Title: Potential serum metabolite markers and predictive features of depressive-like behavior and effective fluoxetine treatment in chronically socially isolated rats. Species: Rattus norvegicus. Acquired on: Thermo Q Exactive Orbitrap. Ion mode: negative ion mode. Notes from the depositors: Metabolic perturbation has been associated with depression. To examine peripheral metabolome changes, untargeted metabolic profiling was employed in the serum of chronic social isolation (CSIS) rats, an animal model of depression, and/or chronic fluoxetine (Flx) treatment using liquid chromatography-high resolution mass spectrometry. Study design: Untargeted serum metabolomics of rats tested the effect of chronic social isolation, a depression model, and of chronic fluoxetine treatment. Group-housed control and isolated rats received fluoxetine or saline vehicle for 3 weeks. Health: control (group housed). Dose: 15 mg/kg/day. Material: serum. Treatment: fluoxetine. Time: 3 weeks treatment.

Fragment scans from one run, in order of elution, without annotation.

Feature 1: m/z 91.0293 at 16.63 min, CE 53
91.029 100
65.623 26
61.505 23
74.155 20

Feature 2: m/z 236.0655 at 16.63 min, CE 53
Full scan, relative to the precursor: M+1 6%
168.079 100
151.052 41
142.183 31
160.856 26
66.937 25
66.901 22

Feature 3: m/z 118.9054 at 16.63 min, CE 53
104.028 100
85.013 97
92.991 92
55.028 84
70.997 84
50.019 79
106.901 76
99.989 76
66.962 76
59.008 76
76.038 74
66.980 73
70.046 73
73.091 72
80.934 72
61.921 71
62.995 71
75.875 70
70.989 70
54.946 69
62.011 67

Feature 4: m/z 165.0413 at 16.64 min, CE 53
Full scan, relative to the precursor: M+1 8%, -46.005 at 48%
59.922 100
78.035 98
81.683 93
161.573 92
136.203 89
120.359 85
55.455 85
89.278 85
84.322 80
61.764 79

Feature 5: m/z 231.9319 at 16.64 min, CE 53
58.258 100
125.247 90
188.922 88
64.884 81
50.086 70

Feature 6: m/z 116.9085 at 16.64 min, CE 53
99.927 100
71.050 75
73.551 54
96.181 52
89.163 46
73.595 42
52.723 41
58.834 40
71.845 38
60.558 38

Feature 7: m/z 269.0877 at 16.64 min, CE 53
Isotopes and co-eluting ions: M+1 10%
105.848 100
243.937 93
189.993 87
118.081 87
66.099 86
88.074 72
59.940 64

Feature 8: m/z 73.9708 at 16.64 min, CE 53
51.077 100

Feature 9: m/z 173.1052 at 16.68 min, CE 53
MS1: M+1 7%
131.084 100
173.105 8

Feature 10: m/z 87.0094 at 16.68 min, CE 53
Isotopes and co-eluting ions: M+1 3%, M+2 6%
87.009 100
58.583 23
74.697 23
85.189 23

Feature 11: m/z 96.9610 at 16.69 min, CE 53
96.961 100
79.958 28
78.959 12
86.966 3

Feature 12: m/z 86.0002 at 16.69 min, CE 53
86.000 100
77.125 59
50.402 54
55.052 53
77.152 49
61.356 48
63.411 45

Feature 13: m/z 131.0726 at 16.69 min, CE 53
131.074 100
91.053 75
91.975 68
83.023 63
55.974 56

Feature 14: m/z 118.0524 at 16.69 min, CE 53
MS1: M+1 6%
74.025 100
72.009 83
91.976 72
116.012 54

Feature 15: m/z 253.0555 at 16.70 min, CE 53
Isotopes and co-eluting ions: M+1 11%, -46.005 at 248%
61.988 100
51.712 18
87.198 18
160.621 16
57.858 15
127.789 15
234.437 15
170.857 14
85.760 14
50.391 13

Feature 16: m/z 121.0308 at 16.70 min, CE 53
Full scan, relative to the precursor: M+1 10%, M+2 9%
121.031 100
68.822 22
107.444 19
61.966 17
59.636 16
76.856 15

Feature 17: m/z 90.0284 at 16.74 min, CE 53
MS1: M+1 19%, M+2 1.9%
90.028 100
72.017 5
56.579 4
80.669 4
62.094 4
51.217 4

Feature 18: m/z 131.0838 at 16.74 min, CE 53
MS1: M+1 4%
131.084 100
85.067 37
117.844 33
120.838 29
55.983 27

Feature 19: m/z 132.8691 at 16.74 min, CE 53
132.869 100
81.828 18
112.989 17
112.733 17
64.682 16
50.549 16
118.219 16
95.610 15
63.389 14
52.013 12
61.543 12

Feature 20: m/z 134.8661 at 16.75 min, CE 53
134.867 100
75.009 43
89.025 33
91.975 19
58.008 16
99.093 16

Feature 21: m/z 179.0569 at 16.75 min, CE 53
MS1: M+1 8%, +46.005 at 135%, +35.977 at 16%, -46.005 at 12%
177.288 100
161.660 87
156.797 84
63.818 83
97.026 82
135.761 81
77.754 80
84.046 69

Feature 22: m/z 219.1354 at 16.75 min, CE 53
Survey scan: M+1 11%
219.136 100
92.745 15
86.944 13
121.987 12
176.607 12
91.536 11
74.487 11
53.403 11
74.674 11

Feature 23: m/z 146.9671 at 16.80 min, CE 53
61.988 100
64.983 4
93.961 4
55.904 4

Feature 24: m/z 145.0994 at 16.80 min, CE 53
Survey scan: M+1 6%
145.100 100
91.975 2
80.931 2
58.904 2

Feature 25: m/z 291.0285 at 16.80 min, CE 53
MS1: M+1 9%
201.035 100
102.950 81
165.997 72
57.990 54

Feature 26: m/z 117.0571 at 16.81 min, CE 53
99.927 100
71.050 42
73.030 34

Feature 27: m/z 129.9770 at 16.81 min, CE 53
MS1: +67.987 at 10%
61.988 100
54.621 35
69.593 32
65.313 31
61.423 28
52.478 26

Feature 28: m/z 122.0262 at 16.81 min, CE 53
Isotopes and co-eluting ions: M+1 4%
94.031 100
122.026 67
56.360 43
81.140 42
61.196 40
57.495 38
51.375 35

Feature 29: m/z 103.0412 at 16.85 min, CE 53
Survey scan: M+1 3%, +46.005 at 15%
103.041 100
59.014 97
73.030 58
57.034 55
63.061 19

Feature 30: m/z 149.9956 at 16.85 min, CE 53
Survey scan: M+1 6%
91.975 100
149.996 79
58.953 55
63.664 51

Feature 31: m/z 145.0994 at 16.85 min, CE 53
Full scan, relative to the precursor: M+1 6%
101.675 100
132.392 93
55.354 80
55.636 77

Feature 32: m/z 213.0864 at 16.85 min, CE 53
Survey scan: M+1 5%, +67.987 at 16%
145.100 100
134.718 8
198.641 7
167.487 7
152.190 7
57.377 6
56.406 5
55.376 5

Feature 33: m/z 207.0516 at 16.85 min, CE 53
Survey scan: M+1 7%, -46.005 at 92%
91.974 100
174.059 54
103.913 52
140.908 51
99.132 51
127.829 50
57.973 41

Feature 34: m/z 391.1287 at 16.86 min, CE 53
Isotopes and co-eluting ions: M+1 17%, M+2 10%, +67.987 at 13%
391.128 100
70.353 55
92.432 52
127.122 51
88.772 47
71.541 47
120.801 45
78.906 44
70.358 44
63.443 41
69.607 40

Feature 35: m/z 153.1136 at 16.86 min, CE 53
153.114 100
91.975 44
105.189 28
84.859 25
114.359 24
53.235 23
69.630 21
87.159 21
65.740 20

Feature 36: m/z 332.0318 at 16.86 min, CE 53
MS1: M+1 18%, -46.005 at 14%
91.975 100
50.080 65
59.227 62
59.561 62
54.908 54

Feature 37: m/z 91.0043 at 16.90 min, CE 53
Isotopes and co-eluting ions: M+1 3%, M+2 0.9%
52.778 100
67.445 99
72.243 98
52.662 95
56.230 84
50.267 83

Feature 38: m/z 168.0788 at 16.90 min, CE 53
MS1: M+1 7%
168.079 100
151.052 53
72.009 32
62.951 24

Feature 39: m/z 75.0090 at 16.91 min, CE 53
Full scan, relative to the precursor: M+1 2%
75.009 100
52.098 8
51.861 7
56.501 7

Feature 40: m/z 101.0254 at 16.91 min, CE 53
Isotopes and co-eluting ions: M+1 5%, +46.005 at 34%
73.030 100
101.025 79
92.437 39
59.014 36

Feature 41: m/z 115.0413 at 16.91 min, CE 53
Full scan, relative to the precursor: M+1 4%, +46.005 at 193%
108.433 100
67.371 97
86.822 92
67.574 89
108.919 84
56.894 83
67.303 80
53.993 77
60.848 76
69.724 76

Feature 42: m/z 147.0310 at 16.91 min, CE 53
61.988 100
85.030 11
124.062 8
136.824 8
89.978 7
136.080 7
82.089 7

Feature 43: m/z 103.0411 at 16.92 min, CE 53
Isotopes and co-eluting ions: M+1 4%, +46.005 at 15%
100.473 100
57.017 69
56.820 68

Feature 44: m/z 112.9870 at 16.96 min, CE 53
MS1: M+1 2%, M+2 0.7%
68.996 100
79.326 8
57.034 7
56.457 7

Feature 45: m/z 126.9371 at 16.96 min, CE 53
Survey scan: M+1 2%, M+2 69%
82.947 100
120.784 22
72.399 21
71.719 18
58.476 17
50.014 16
50.317 14

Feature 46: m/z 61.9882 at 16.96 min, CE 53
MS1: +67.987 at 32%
61.988 100

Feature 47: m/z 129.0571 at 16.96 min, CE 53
84.944 100
109.940 36
50.897 33
58.888 29

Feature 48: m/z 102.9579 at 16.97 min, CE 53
59.014 100
57.034 56
73.029 30
93.046 21

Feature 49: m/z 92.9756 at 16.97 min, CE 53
84.706 100
69.127 94
80.128 90
55.251 84
56.807 80

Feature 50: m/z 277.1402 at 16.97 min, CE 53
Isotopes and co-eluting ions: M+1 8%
145.099 100
151.176 55
201.114 55
91.975 53
90.114 51
135.126 44
180.964 43

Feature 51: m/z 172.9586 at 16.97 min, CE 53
154.949 100
131.084 74
76.970 24
172.959 14
143.141 7
100.005 7
124.891 6

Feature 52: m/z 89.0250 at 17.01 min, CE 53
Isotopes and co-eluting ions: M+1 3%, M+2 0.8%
89.025 100
71.014 3
87.009 2

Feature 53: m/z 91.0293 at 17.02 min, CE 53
91.029 100
80.087 20
75.899 19
84.960 18
57.071 18
81.059 18
75.006 17
69.097 17
52.044 16
62.077 16
74.036 16
62.988 16
64.882 16
61.959 14
63.093 14

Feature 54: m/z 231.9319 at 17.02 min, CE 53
165.836 100
88.399 90
165.373 85
108.209 84
145.736 82
138.208 78
106.780 76
120.965 75
74.196 72
52.514 71
50.119 67

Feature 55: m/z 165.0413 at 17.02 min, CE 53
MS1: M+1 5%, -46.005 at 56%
75.009 100
90.486 84
58.213 73
51.901 71
62.500 70
56.514 65

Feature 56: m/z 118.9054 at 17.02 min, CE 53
70.321 100
67.808 95
55.426 91
82.762 90
116.302 88
73.831 88
83.876 86
67.230 84
63.826 82
62.368 82
100.325 81
71.276 79

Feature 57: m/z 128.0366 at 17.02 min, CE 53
128.037 100
91.975 49
113.037 38
53.897 31

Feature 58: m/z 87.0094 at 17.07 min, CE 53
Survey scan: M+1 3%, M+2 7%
87.009 100
83.973 22
71.457 21
80.275 21
82.877 20
78.319 20
57.511 18

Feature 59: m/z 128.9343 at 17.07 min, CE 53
84.944 100
96.210 29
56.362 27
75.716 26
55.745 21

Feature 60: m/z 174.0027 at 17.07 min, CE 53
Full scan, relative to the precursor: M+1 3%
61.988 100
76.222 8
89.829 7
56.485 7
57.211 6
51.410 5

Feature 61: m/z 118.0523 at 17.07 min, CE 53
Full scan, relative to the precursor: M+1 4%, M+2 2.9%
74.025 100
57.736 81
113.279 74
56.606 66
52.568 66
58.862 65
53.287 62

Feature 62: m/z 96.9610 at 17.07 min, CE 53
96.961 100
78.959 30
79.958 23
52.748 4
74.846 4

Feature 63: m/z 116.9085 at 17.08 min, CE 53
99.927 100
73.030 71
59.014 42
54.988 40
